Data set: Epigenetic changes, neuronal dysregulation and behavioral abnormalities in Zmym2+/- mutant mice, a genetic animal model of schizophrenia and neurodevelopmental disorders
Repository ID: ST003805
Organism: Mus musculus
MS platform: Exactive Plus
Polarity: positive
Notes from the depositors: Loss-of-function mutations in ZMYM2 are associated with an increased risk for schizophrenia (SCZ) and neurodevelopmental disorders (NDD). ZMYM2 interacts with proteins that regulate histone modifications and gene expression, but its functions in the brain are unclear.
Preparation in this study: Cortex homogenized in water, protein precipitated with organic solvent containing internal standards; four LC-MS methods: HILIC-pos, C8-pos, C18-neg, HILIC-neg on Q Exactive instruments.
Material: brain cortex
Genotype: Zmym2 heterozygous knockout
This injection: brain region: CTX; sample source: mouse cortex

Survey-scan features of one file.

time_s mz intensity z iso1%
325 373.211 2.2e5 - -
325 361.293 8.8e4 - -
325 517.387 8.3e4 - -
325 369.300 8.0e4 - -
325 364.342 3.0e5 1 26
325 347.315 2.0e5 - -
325 420.318 1.3e5 - -
326 361.311 1.3e5 - -
326 464.314 3.4e5 1 28
326 352.234 2.7e5 - -
326 360.290 2.1e5 - -
326 568.356 2.0e5 - -
326 367.204 7.9e4 - -
326 470.384 1.4e5 1 33
326 508.377 1.1e5 - -
327 314.306 2.4e5 1 25
327 349.212 4.8e5 1 21
327 524.564 1.1e5 - -
327 502.177 8.6e4 - -
327 427.390 5.6e5 1 26
327 305.248 4.2e5 1 26
327 343.195 3.0e5 1 24
327 458.348 1.8e5 - -
327 270.279 1.4e5 - -
327 336.290 1.1e5 - -
327 679.488 9.9e4 - -
327 343.204 9.9e4 - -
327 427.342 1.2e5 - -
327 411.183 1.2e5 - -
327 434.190 1.2e5 - -
327 417.199 1.0e5 - -
328 428.172 1.3e5 1 26
328 434.275 8.5e4 - -
328 265.144 1.0e5 - -
329 497.345 8.7e4 - -
329 422.363 7.2e4 - -
330 405.337 8.5e4 - -
330 337.272 1.3e5 - -
330 715.513 5.8e5 1 45
330 401.209 3.0e5 1 28
330 297.279 2.1e5 - -
330 747.481 8.5e4 - -
330 381.261 7.1e4 - -
330 421.306 3.0e5 1 33
330 247.133 2.9e5 - -
330 598.318 2.2e5 1 37
330 352.322 9.4e4 - -
331 527.380 1.2e5 - -
331 387.241 1.1e5 - -
331 614.341 7.5e4 - -
331 506.358 8.0e4 - -
331 631.332 1.5e5 - -
332 526.289 2.3e5 1 29
332 504.307 4.8e5 1 26
332 371.316 2.2e5 1 22
332 385.332 2.0e5 1 18
332 605.249 7.4e4 - -
332 283.263 2.8e5 1 23
332 300.290 2.7e5 1 22
332 611.266 1.0e5 1 38
333 350.304 2.1e5 - -
333 381.288 1.0e5 - -
334 328.321 5.8e5 1 21
334 374.327 6.1e5 1 24
334 388.342 2.2e5 1 29
334 323.256 1.5e5 1 23
334 709.560 8.9e4 - -
334 265.253 2.1e5 - -
335 339.290 3.4e5 1 27
335 395.257 2.4e5 1 27
336 518.370 9.0e4 - -
336 234.951 7.6e4 - -
336 228.196 2.5e5 1 19
336 361.332 1.7e5 - -
336 242.212 7.3e4 - -
336 408.309 3.8e5 1 26
336 355.285 8.5e4 - -
336 378.358 8.4e4 - -
337 425.215 2.4e5 - -
337 417.369 1.4e5 1 27
337 348.290 2.0e5 1 28
337 377.346 8.9e4 - -
337 356.280 1.9e5 - -
337 698.563 1.4e5 1 27
338 249.185 1.9e5 - -
338 384.348 9.0e4 1 33
338 383.256 5.1e5 1 25
338 376.343 3.3e5 - -
338 711.576 2.5e5 1 48
338 253.253 1.1e5 - -
338 697.560 2.9e5 - -
338 284.295 2.8e5 1 18
338 325.274 7.0e4 - -
339 436.356 9.3e4 - -
339 343.285 2.2e5 1 23
339 491.295 1.2e5 - -
339 395.353 8.2e4 1 30
339 496.250 1.2e5 1 32
340 365.268 1.2e5 1 24
340 550.388 4.6e5 1 33
340 504.391 9.7e4 - -
340 451.149 7.6e4 - -
341 509.345 1.0e5 1 31
341 301.211 1.6e5 - -
341 295.195 1.6e5 1 22
341 491.371 1.5e5 1 29
341 477.355 1.3e5 1 24
341 551.435 1.1e5 - -
341 377.198 1.0e5 - -
341 380.173 9.4e4 - -
341 547.398 9.4e4 1 31
341 449.325 8.8e4 - -
341 369.199 8.7e4 - -
341 531.403 8.6e4 - -
341 337.311 8.4e4 - -
341 503.373 7.8e4 - -
341 539.350 7.0e4 - -
342 377.303 2.5e5 1 28
342 355.321 2.4e5 1 25
342 397.332 2.3e5 1 23
342 363.182 1.7e5 1 19
342 355.216 1.6e5 1 21
342 386.363 1.2e5 1 30
342 463.340 1.2e5 1 29
342 327.221 1.0e5 - -
342 431.170 7.6e4 - -
342 575.429 7.3e4 - -
342 533.382 7.2e4 - -
342 496.437 7.2e4 - -
342 445.186 7.0e4 - -
342 429.377 7.1e4 - -
342 411.347 5.6e5 1 27
342 442.390 2.8e5 1 32
342 324.290 1.6e5 1 17
342 598.490 9.7e4 - -
343 433.329 3.8e5 1 25
343 642.516 7.3e4 - -
343 328.321 6.2e5 1 23
343 393.337 2.4e5 1 25
343 350.304 2.0e5 1 24
343 401.342 1.5e5 1 31
343 554.463 1.2e5 1 38
343 404.301 7.7e4 - -
344 466.411 1.6e5 - -
344 510.437 1.3e5 1 33
344 354.337 1.2e5 1 30
344 399.251 3.9e5 1 26
344 334.332 1.2e5 - -
345 378.358 1.7e5 - -
345 408.309 4.4e5 1 26
345 228.196 2.8e5 - -
345 422.384 1.5e5 1 30
345 244.191 8.3e4 - -
345 317.305 2.6e5 1 21
345 417.369 1.9e5 1 25
345 348.290 1.4e5 1 24
345 361.332 9.9e4 - -
346 552.371 9.0e4 - -
346 369.337 2.7e5 1 25
346 315.337 1.5e5 1 27
346 497.377 8.6e4 - -
347 306.277 6.9e5 1 22
347 519.360 2.3e5 1 31
347 338.342 1.5e5 1 24
347 406.330 1.5e5 - -
347 407.352 1.0e5 - -
347 384.347 1.3e5 1 24
347 475.298 1.1e5 1 35
347 492.324 1.2e5 1 37
348 315.290 1.7e5 - -
348 297.083 1.4e5 - -
348 240.269 7.6e4 - -
348 252.046 2.7e5 - -
348 456.405 1.8e5 - -
349 413.267 1.5e5 - -
349 550.355 1.3e5 1 42
349 450.158 2.0e5 - -
349 455.335 1.1e5 1 26
349 441.298 8.2e4 - -
349 270.978 6.9e4 - -
349 402.358 1.6e5 - -
351 739.607 3.4e5 1 53
351 711.577 1.7e5 - -
351 398.275 1.1e5 - -
351 456.441 9.6e4 - -
351 390.358 2.4e5 - -
351 388.343 2.4e5 1 28
351 393.299 2.0e5 - -
351 385.332 1.6e5 1 15
351 518.407 1.4e5 - -
351 399.347 1.3e5 - -
352 523.361 7.3e4 - -
352 434.170 1.7e5 1 41
353 327.228 1.7e5 1 26
353 407.314 9.1e4 - -
353 395.215 7.5e4 - -
353 321.211 1.5e5 - -
353 389.198 8.5e4 - -
353 374.306 8.5e4 - -
353 381.232 7.3e4 - -
354 494.173 1.8e5 1 45
354 339.288 3.8e5 1 21
354 445.120 1.7e5 1 40
355 365.303 3.2e5 1 24
355 711.575 3.0e5 1 70
355 371.101 2.7e5 1 32
355 554.177 5.6e5 1 46
355 358.331 1.3e5 - -
355 743.544 9.9e4 - -
355 302.938 9.2e4 - -
355 223.064 7.5e4 - -
355 381.337 1.8e5 - -
355 554.479 1.4e5 - -
355 500.432 1.2e5 - -
355 584.490 1.1e5 1 37
355 297.243 8.6e4 - -
356 511.256 2.8e5 - -
356 460.258 2.4e5 - -
356 534.263 1.9e5 - -
356 610.504 1.7e5 - -
356 528.245 1.6e5 - -
356 404.236 1.3e5 - -
356 343.321 9.5e4 - -
356 419.350 8.1e4 - -
356 467.279 3.9e5 - -
356 493.311 2.9e5 - -
356 403.280 1.7e5 - -
356 279.159 1.4e5 - -
356 450.288 2.9e5 - -
356 458.287 2.5e5 - -
356 439.379 2.2e5 - -
357 748.595 4.2e5 - -
357 556.459 1.6e5 - -
357 582.473 2.0e5 - -
357 769.574 4.7e5 - -
357 526.448 3.7e5 - -
357 228.196 2.4e5 - -
357 317.306 2.2e5 - -
357 596.489 2.2e5 - -
357 747.593 6.9e5 - -
357 402.339 5.7e5 - -
357 807.593 3.1e5 - -
357 626.500 2.6e5 - -
357 746.595 2.4e5 - -
358 824.584 4.7e5 - -
358 458.421 2.6e5 - -
358 802.581 6.8e5 - -
358 416.354 3.0e5 - -
358 314.277 2.8e5 - -
358 816.596 2.0e5 - -
358 350.306 6.3e5 - -
358 540.463 3.4e5 - -
358 770.577 2.9e5 - -
359 512.432 3.2e5 - -
359 511.256 2.9e5 - -
359 463.301 1.7e5 - -
359 498.416 1.5e5 - -
360 444.272 3.4e5 - -
360 493.312 3.0e5 - -
360 612.484 1.7e5 - -
360 517.273 1.6e5 - -
360 756.653 1.3e5 - -
360 610.505 1.8e5 - -
360 486.416 1.8e5 - -
360 428.374 1.7e5 - -
360 528.427 1.5e5 - -
360 404.237 1.5e5 - -
360 255.232 1.3e5 - -
360 524.561 1.0e5 - -
361 460.258 2.3e5 - -
361 403.281 1.4e5 - -
361 251.047 1.2e5 - -
361 269.211 9.1e4 - -
361 561.299 8.2e4 - -
361 540.427 7.7e4 - -
361 369.337 2.7e5 - -
361 528.246 1.7e5 - -
361 246.206 1.2e5 - -
361 545.236 1.2e5 - -
361 441.358 1.1e5 - -
361 434.170 9.1e4 - -
361 302.305 1.2e5 - -
361 419.350 9.1e4 - -
361 400.342 9.0e4 - -
361 710.557 8.8e4 - -
361 300.290 8.6e4 - -
361 555.282 7.3e4 - -
361 332.288 1.9e5 - -
361 712.578 1.7e5 - -
362 472.400 1.9e5 - -
362 381.338 1.5e5 - -
362 302.269 1.4e5 - -
362 596.489 1.3e5 - -
362 327.290 1.2e5 - -
362 458.384 1.0e5 - -
362 447.345 3.0e5 1 27
362 456.405 2.6e5 1 33
362 407.353 2.6e5 1 33
362 442.389 2.1e5 - -
362 278.233 1.7e5 - -
362 421.336 1.0e5 - -
362 331.340 1.0e5 - -
362 389.341 9.4e4 - -
362 332.948 7.3e4 - -
362 696.541 7.0e4 - -
362 425.363 5.3e5 1 34
362 377.269 1.5e5 - -
362 414.358 1.1e5 - -
362 386.399 9.3e4 - -
362 593.259 8.2e4 - -
362 458.348 1.4e5 1 48
362 297.279 1.1e5 - -
362 568.458 1.1e5 - -
362 781.632 1.1e5 1 70
362 541.466 9.7e4 - -
362 638.499 9.7e4 - -
362 440.382 9.5e4 - -
362 527.451 7.8e4 - -
362 524.235 7.3e4 - -
363 401.342 4.4e5 1 28
363 654.496 7.4e4 - -
363 711.576 3.2e5 - -
364 327.009 7.2e4 - -
364 596.387 1.9e5 - -
364 514.411 8.7e4 - -
364 433.251 7.7e4 - -
364 436.400 7.4e4 - -
365 400.379 8.1e4 - -
365 383.352 2.2e5 - -
365 331.321 1.2e5 - -
365 288.922 1.0e5 - -
365 348.348 7.7e4 - -
365 392.375 9.7e4 - -
367 395.314 9.2e4 - -
367 394.295 1.2e5 1 19
367 449.338 3.8e5 1 28
368 279.159 2.9e5 1 20
368 771.575 5.0e5 1 56
368 429.241 3.0e5 1 26
368 626.349 2.2e5 1 42
368 416.374 1.5e5 - -
368 519.405 1.2e5 2 53
368 803.544 8.7e4 1 54
368 379.283 7.4e4 - -
369 336.326 5.9e5 1 27
369 409.293 7.5e4 - -
370 358.309 2.9e5 - -
370 357.300 1.9e5 - -
370 367.369 9.5e4 1 35
370 457.293 7.3e4 1 42
370 337.272 8.3e4 - -
370 552.404 1.3e5 1 37
371 497.420 1.2e5 - -
371 413.363 1.0e5 - -
371 407.314 1.5e5 - -
372 566.350 1.3e5 1 41
373 388.343 4.4e5 1 27
373 354.270 3.4e5 - -
373 385.235 2.4e5 - -
374 259.191 1.1e5 - -
374 356.353 1.1e5 1 27
374 450.158 2.1e5 - -
375 351.288 1.4e5 1 20
376 369.352 1.3e5 1 36
376 369.241 1.1e5 - -
377 479.372 7.0e4 - -
378 395.314 6.0e5 1 27
378 373.332 1.4e5 1 21
379 548.427 8.2e4 2 68
380 464.387 1.2e5 - -
380 427.283 1.0e5 - -
380 422.398 8.5e4 1 31
380 427.355 1.2e5 1 29
380 312.326 1.1e5 - -
380 467.387 9.2e4 - -
380 468.391 7.6e4 - -
380 437.340 9.5e4 1 29
382 439.379 3.8e5 1 28
382 421.368 1.5e5 1 34
382 461.361 2.4e5 1 32
382 397.368 1.4e5 - -
382 405.334 7.8e4 - -
382 421.335 7.6e4 - -
382 470.421 2.3e5 1 30
382 323.226 1.9e5 1 24
382 391.214 1.5e5 1 23
382 451.378 7.7e4 - -
382 355.253 7.5e4 - -
382 739.608 1.9e5 - -
382 329.243 1.6e5 1 18
382 711.576 1.2e5 - -
382 408.204 1.0e5 - -
382 459.201 8.3e4 - -
382 629.479 7.5e4 - -
382 533.419 7.4e4 - -
383 405.300 2.9e5 1 28
383 383.247 1.3e5 1 25
383 419.350 9.5e4 - -
383 397.231 7.6e4 - -
383 421.330 7.1e4 - -
